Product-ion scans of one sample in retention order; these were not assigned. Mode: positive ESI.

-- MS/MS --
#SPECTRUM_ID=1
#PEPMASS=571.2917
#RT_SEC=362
m/z	intensité
112.0189	5374
129.9939	3352
171.0614	5143
258.2888	3640
332.1845	3870
531.9762	3467
551.3244	9999
567.9501	4219
568.3437	6010
569.3175	7165

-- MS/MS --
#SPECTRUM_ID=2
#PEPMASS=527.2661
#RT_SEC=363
m/z	intensité
133.0916	507
142.0670	336
269.1471	330
355.1834	377
450.1846	342
507.2962	424
525.1191	707
525.2958	413
525.7533	348
527.2737	9999

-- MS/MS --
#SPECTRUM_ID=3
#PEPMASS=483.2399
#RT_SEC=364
m/z	intensité
142.9385	5653
173.0804	8043
193.1662	5868
261.1971	5326
276.1668	5980
313.2230	5434
314.7076	5653
332.2862	5760
371.1237	9999
414.2514	5760

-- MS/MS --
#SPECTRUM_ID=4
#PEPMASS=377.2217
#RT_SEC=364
m/z	intensité
111.0431	835
179.1407	782
201.0541	701
283.2317	849
297.6926	795
335.2318	727
337.2330	9999
338.2382	2722
349.2183	997
375.2185	822

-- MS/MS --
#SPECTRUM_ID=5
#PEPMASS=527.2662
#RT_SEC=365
m/z	intensité
191.1246	5049
200.1041	9999
215.0881	4950
285.0147	5148
295.3107	4752
339.1639	6038
393.2255	4950
415.1552	7427
514.1849	5148
525.2967	7031

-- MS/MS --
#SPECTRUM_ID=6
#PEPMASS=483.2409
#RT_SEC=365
m/z	intensité
156.0759	810
171.0789	669
173.0782	1068
199.0937	850
243.1188	991
249.1514	734
334.2300	708
337.2243	746
481.2685	862
483.2458	9999

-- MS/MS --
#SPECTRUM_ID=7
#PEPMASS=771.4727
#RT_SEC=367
m/z	intensité
188.0502	1793
201.1190	855
233.1467	855
337.2386	1546
361.1800	904
409.2273	855
455.2547	855
616.5164	904
769.5787	1151
771.4833	9999

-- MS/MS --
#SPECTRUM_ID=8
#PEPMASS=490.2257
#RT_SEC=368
m/z	intensité
130.0393	819
172.0983	945
173.0797	1465
174.0289	1401
313.9489	1008
332.7253	1023
405.2536	882
416.7545	913
471.7672	834
490.2311	9999

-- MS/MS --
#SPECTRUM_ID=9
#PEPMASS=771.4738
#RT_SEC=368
m/z	intensité
158.9669	7571
301.1711	8002
335.2398	7143
381.2723	9999
419.1811	9999
515.2460	7285
720.8425	7000
739.4177	8573
767.4726	7000
767.5470	8002

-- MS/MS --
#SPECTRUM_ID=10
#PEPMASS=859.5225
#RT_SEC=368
m/z	intensité
184.0718	8423
185.0947	8771
293.0815	9303
465.6700	8069
480.2477	9651
499.1193	9999
512.7102	9828
655.3473	7898
661.8312	9999
702.3243	8423

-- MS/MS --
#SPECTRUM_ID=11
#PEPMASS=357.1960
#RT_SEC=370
m/z	intensité
149.1364	2966
273.1520	3717
303.3060	4110
304.3087	2966
321.3172	5021
325.1737	9999
326.1770	3282
327.1867	2609
343.1871	2925
355.2823	2925

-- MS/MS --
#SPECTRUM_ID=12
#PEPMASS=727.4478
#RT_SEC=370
m/z	intensité
189.1623	3334
219.1646	4363
335.2276	6122
345.2204	3455
348.2855	9999
351.1849	3273
390.2971	4244
613.3430	4061
656.3588	3940
725.4133	4306

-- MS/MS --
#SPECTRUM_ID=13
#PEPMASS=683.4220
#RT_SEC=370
m/z	intensité
335.2162	2529
348.2865	4655
358.2056	1020
362.2989	1063
365.2317	1581
366.2310	1120
371.1511	1063
621.3374	1379
651.3459	1178
683.4302	9999

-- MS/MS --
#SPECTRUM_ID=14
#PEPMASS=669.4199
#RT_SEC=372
m/z	intensité
325.1750	6796
326.1756	1542
335.2198	2373
337.2340	1101
348.2858	4829
353.2319	1232
357.2002	9999
358.2050	3261
359.2186	1207
669.4262	1117

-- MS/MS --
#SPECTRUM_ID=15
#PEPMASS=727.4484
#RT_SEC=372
m/z	intensité
196.0845	349
325.1751	498
348.2838	906
349.2913	395
365.2260	407
401.2273	918
639.8766	388
691.4159	485
725.3892	478
727.4584	9999

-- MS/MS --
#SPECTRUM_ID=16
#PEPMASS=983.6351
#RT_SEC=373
m/z	intensité
319.1576	3383
351.1811	3583
357.1999	9999
359.2130	3233
655.3482	6864
656.3477	3334
666.4354	3682
669.4291	5373
670.4359	5971
671.4418	5971

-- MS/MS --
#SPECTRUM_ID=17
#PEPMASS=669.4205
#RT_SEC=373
m/z	intensité
325.1736	1975
325.2134	735
335.2125	950
348.2852	9999
349.2904	1099
353.2060	468
357.1985	4536
358.2043	1121
359.2122	623
361.2357	616

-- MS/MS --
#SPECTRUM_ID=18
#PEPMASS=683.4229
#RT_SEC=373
m/z	intensité
348.2851	2235
349.2971	668
357.2000	570
359.2119	373
363.2462	638
372.1647	511
413.2562	368
597.3247	349
622.3466	378
683.4321	9999

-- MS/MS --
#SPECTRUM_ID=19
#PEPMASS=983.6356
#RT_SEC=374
m/z	intensité
226.9524	4964
274.2287	3876
357.1964	3741
655.3315	5306
665.4304	4896
667.4406	4354
668.4045	3673
668.4374	9999
669.4244	4896
927.2669	3673

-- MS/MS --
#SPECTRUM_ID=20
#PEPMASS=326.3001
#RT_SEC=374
m/z	intensité
95.0884	352
122.1025	339
156.1386	315
161.1285	372
212.2092	319
308.2937	9999
309.2983	2433
326.3041	1492

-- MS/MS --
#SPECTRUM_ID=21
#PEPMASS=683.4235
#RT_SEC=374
m/z	intensité
348.2851	1601
350.2871	292
357.2047	316
360.2186	425
361.2350	392
365.2195	306
503.1560	258
573.3421	311
597.3333	382
683.4326	9999

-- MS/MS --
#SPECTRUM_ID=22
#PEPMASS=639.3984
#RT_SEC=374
m/z	intensité
212.0689	442
239.0951	682
243.1716	449
302.1425	472
348.2829	550
359.2121	534
361.2312	550
483.2533	511
636.4675	449
639.4054	9999

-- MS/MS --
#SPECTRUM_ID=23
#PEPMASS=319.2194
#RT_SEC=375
m/z	intensité
94.1070	5268
183.1126	5483
204.1846	5802
247.2012	5374
258.2750	9243
301.2333	6340
304.1281	5268
310.1870	5483
317.1760	9999
317.1973	8168

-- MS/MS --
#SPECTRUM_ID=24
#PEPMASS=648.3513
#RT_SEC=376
m/z	intensité
235.1272	1683
335.1823	1412
335.2148	1489
337.2365	6054
338.2414	1160
377.2336	1296
387.2335	1683
512.2958	1102
535.2709	1296
648.3594	9999

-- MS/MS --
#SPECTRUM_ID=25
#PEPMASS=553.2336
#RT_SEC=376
m/z	intensité
134.0969	923
239.0905	804
298.0464	848
334.1422	818
335.2002	878
403.6741	788
520.4956	833
551.2697	833
551.3531	9999
553.2414	5131

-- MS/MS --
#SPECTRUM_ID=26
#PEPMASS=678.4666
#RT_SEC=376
m/z	intensité
122.0696	5000
133.0824	4822
211.1367	4913
247.2066	9999
341.9922	6401
361.2343	4736
363.2757	5350
365.1779	6578
605.2957	5172
661.4459	9030

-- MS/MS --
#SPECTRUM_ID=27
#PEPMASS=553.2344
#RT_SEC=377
m/z	intensité
131.0517	1020
204.1033	792
214.1201	600
215.0913	696
216.9368	768
334.1424	912
350.1896	624
472.4720	732
551.3542	9999
553.2398	4958

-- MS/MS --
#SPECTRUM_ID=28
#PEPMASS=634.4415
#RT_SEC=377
m/z	intensité
235.1280	1761
247.2018	3154
291.2334	2215
319.2244	9604
321.2321	1704
337.2243	1875
341.2012	1988
433.1860	1620
617.4243	2954
634.4479	9999

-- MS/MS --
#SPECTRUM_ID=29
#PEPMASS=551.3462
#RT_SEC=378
m/z	intensité
171.0606	631
172.0878	449
193.1247	449
205.1231	789
221.1402	473
445.0851	449
465.2434	922
509.9693	465
526.9983	914
551.3537	9999

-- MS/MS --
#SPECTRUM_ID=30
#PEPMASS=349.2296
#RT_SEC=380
m/z	intensité
78.0958	263
133.1071	254
135.1129	268
149.1315	245
217.1637	240
251.2035	970
252.2003	422
347.2058	299
347.2553	245
349.2345	9999

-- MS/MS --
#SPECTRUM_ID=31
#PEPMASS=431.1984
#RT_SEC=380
m/z	intensité
147.1186	562
170.1041	551
185.1110	562
221.1580	594
280.1902	702
325.3318	1135
349.2370	735
373.1083	865
378.2780	573
431.2004	9999

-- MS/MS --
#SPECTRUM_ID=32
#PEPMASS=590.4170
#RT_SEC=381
m/z	intensité
247.2044	3432
257.1024	2489
279.1982	2575
317.1132	4121
319.2223	4677
333.1830	2489
349.2289	5366
448.2645	2446
587.3197	2832
590.4179	9999

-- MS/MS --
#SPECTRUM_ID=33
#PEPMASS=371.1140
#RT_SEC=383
m/z	intensité
122.0956	974
135.0428	596
251.2020	771
260.1981	771
291.1917	603
320.2929	820
334.2704	736
335.2787	589
369.2009	834
371.1194	9999

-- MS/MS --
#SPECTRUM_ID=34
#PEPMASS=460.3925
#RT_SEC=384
m/z	intensité
134.0993	521
179.0035	1055
180.9988	1112
206.9972	616
219.0940	2484
242.9731	1512
244.9763	1308
377.1936	527
419.1018	604
460.3990	9999

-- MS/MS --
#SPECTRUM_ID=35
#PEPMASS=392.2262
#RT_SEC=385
m/z	intensité
145.0594	7905
213.0963	9191
242.0866	9515
265.2238	8064
290.1553	9191
302.2498	8707
311.1729	8224
383.1558	8388
385.2000	9999
389.2521	9191

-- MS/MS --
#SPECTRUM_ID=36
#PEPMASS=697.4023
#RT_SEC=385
m/z	intensité
172.0957	666
357.1969	1006
376.1483	641
377.2338	704
387.2160	918
392.2328	855
392.6734	755
603.8816	729
641.1461	679
697.4122	9999

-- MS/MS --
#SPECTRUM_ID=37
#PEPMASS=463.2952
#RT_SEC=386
m/z	intensité
135.0829	230
156.0743	375
188.0526	371
219.0927	336
244.9696	362
321.2415	238
377.1955	269
460.3991	3374
461.4006	3073
463.3020	9999

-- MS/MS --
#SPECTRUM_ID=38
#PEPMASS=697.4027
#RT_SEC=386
m/z	intensité
168.9639	794
251.1978	763
305.2468	733
318.1207	748
347.1832	886
363.2598	870
487.2739	825
695.3878	1038
695.4524	763
697.4128	9999

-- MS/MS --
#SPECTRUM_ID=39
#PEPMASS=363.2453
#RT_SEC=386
m/z	intensité
109.0700	611
137.0586	680
137.1285	1199
156.1863	588
173.0998	669
185.0948	623
210.1286	600
361.2346	1926
361.3050	680
363.2487	9999

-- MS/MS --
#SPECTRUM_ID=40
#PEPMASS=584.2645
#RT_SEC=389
m/z	intensité
135.1006	1178
185.1002	1089
296.1140	1578
298.1323	1378
381.1745	2489
387.1711	2088
543.0942	1133
582.3414	1244
582.4014	1178
584.2717	9999

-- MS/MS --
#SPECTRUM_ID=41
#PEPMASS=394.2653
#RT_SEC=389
m/z	intensité
178.9352	1250
203.2188	1111
314.1500	1071
319.2217	4106
335.1902	1111
337.2314	1171
351.1633	2301
392.2301	1805
392.3077	1507
394.2705	9999

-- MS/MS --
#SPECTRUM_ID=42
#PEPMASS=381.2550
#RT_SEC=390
m/z	intensité
57.0017	712
183.0883	725
245.1869	786
277.1998	725
291.1505	970
341.2028	1315
378.2996	810
379.2431	3034
379.2997	848
381.2596	9999

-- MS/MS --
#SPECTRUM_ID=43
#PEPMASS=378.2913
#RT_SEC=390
m/z	intensité
181.0848	1922
191.1053	1853
221.1122	2132
235.1944	4475
317.2068	2378
335.1878	2342
353.2029	2937
354.2013	2342
375.2491	9999
376.2546	4126

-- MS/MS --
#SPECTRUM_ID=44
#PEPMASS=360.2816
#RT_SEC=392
m/z	intensité
120.0963	648
121.0675	718
187.0332	660
226.1735	706
319.2272	1019
341.2048	845
343.2316	683
352.3154	2002
358.2332	741
360.2849	9999

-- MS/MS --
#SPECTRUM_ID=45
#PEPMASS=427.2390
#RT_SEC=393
m/z	intensité
119.0874	342
159.1195	382
285.2211	561
307.2043	2287
308.2065	500
325.2151	399
367.2241	9999
368.2252	2034
369.2313	692
385.1780	460

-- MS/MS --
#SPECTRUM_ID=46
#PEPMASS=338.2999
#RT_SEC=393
m/z	intensité
105.0707	5861
137.0982	9999
152.1582	5976
153.0852	6547
161.1502	6547
210.1922	6090
240.1995	7237
242.2086	5976
279.1984	7699
336.1615	8732

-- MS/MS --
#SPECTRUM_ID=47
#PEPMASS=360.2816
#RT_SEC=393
m/z	intensité
233.1955	856
255.1723	776
270.1277	856
279.1970	1394
280.1980	824
289.9452	919
308.2237	808
341.2062	840
348.6831	792
360.2869	9999

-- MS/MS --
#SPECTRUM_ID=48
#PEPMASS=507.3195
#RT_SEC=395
m/z	intensité
156.0744	6315
173.1312	6576
211.0674	8287
269.2289	7102
317.6700	6974
412.8066	6448
423.2319	8154
465.2237	7368
504.2913	9999
505.2830	9999

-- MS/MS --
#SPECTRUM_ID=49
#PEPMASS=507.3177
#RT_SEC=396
m/z	intensité
157.1029	5957
197.0834	6764
278.1183	5353
288.1482	6161
309.2132	5553
433.2399	5453
484.1505	5353
504.2831	9999
505.2908	7576
505.3238	8280

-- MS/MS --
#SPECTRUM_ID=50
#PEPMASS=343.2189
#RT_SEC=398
m/z	intensité
118.9995	4375
127.0898	5358
155.1077	4375
159.1216	9999
195.1342	6342
226.1374	4823
241.1954	4464
267.2825	5088
281.1269	4911
341.2062	6342

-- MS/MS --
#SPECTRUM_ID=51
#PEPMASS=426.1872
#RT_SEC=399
m/z	intensité
199.1256	4236
220.9331	4236
264.1810	4165
279.2381	4165
280.0535	4304
288.9243	4790
307.2001	4584
367.2209	9999
368.2327	5418
371.3384	4443

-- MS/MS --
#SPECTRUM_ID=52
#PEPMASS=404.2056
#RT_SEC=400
m/z	intensité
139.1103	2876
215.1199	5952
217.1163	1877
232.1441	4724
234.1410	1985
368.2342	8046
369.2374	5585
370.2303	1908
371.2363	1230
404.2101	9999

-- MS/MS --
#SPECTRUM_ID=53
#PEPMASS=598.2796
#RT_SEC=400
m/z	intensité
240.0869	1092
244.1302	1009
252.0639	1051
266.1096	1313
367.1964	1106
395.1935	954
595.3826	3029
596.2726	871
596.3800	2033
598.2856	9999

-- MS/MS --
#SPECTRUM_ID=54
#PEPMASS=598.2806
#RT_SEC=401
m/z	intensité
184.1349	245
226.0870	245
240.0848	285
244.1322	500
266.1173	866
395.1991	265
408.1899	329
595.3821	702
596.3931	1152
598.2877	9999

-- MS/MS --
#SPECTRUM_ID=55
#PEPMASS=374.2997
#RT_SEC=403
m/z	intensité
105.0705	1788
122.0968	840
148.0752	515
217.1913	401
235.2052	508
236.2158	376
356.2938	9999
357.2961	2861
358.2994	673
374.3040	2064

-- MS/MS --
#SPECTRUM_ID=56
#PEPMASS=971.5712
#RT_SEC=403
m/z	intensité
396.2877	568
598.2886	9999
599.2918	3208
600.2948	1041

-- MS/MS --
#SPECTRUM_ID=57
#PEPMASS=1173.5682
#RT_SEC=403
m/z	intensité
331.3290	654
488.9798	1064
596.2704	714
598.2877	9999
599.2886	1793
610.2954	745
753.4193	669
796.7855	745
887.1224	669
948.7230	699

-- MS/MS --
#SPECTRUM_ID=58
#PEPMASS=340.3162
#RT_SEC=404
m/z	intensité
156.1395	379
184.1706	381
235.2025	309
322.3102	9999
323.3135	1825
324.3182	557
340.3185	2484

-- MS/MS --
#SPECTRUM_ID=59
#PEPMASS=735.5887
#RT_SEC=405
m/z	intensité
362.3018	3518
363.3065	785
396.2871	9999
397.2891	2673
398.2914	754

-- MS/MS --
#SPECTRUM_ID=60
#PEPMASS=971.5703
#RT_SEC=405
m/z	intensité
238.1174	651
396.2697	651
427.0810	608
468.2461	679
479.1578	693
598.2872	9999
599.2941	4243
600.2982	1244
714.2048	622
750.4557	707

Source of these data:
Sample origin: Cyanobacteria
Acquired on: maXis
Preparation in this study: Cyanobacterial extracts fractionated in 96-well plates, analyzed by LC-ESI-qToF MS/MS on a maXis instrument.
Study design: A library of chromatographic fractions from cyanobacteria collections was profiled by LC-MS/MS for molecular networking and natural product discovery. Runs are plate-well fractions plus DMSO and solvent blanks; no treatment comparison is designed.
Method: LC-ESI-qToF MS/MS, maXis
Title: Cyanobacteria
